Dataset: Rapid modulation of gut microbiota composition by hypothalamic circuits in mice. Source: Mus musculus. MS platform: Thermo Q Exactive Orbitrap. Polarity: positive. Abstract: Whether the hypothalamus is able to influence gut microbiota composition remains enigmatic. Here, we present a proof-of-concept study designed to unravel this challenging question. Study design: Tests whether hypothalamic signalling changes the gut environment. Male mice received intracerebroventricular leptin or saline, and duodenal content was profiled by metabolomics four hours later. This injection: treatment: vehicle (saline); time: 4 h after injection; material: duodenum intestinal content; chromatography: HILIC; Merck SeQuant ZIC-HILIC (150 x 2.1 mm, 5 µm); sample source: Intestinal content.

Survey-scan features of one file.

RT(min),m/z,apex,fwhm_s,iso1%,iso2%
20.43,159.1128,3.3e4,414,-,-
20.48,122.5470,1.4e5,29,-,-
20.48,255.9438,3.4e4,22,-,-
20.54,181.0283,7.1e5,39,-,-
20.54,225.0294,3.5e5,42,-,-
20.54,125.9859,2.8e5,35,-,-
20.54,184.0029,2.7e5,42,-,-
20.54,102.0339,2.0e5,32,-,-
20.54,186.0185,1.1e5,45,-,-
20.54,268.9803,7.6e4,77,-,-
20.54,140.0015,6.8e4,39,-,-
20.54,296.9705,6.2e4,32,-,-
20.54,142.0974,6.1e4,39,-,-
20.54,186.0873,3.8e4,590,-,-
20.54,538.5188,3.8e4,423,-,-
20.54,183.9448,3.6e4,35,-,-
20.54,200.0342,3.4e4,39,-,-
20.59,74.0965,1.8e6,26,-,-
20.59,104.0706,1.6e6,106,-,-
20.59,114.0621,3.9e5,61,-,-
20.59,193.9737,2.7e5,42,-,-
20.59,118.0661,2.1e5,13,-,-
20.59,227.0337,1.6e5,35,-,-
20.59,215.1388,1.4e5,13,-,-
20.59,610.5402,1.3e5,725,-,-
20.59,210.9636,1.1e5,42,-,-
20.59,186.0073,1.0e5,35,-,-
20.59,110.0600,8.8e4,39,-,-
20.59,213.0181,8.3e4,35,-,-
20.59,129.1384,7.5e4,23,-,-
20.59,231.1701,7.0e4,38,-,-
20.59,220.9345,6.2e4,42,-,-
20.59,121.0841,6.2e4,35,-,-
20.59,207.9893,5.7e4,29,-,-
20.59,142.0612,5.6e4,42,-,-
20.59,213.1231,5.6e4,19,-,-
20.59,313.9606,5.5e4,32,-,-
20.59,200.0229,5.2e4,23,-,-
20.59,138.0429,5.1e4,186,-,-
20.59,241.9614,5.0e4,42,-,-
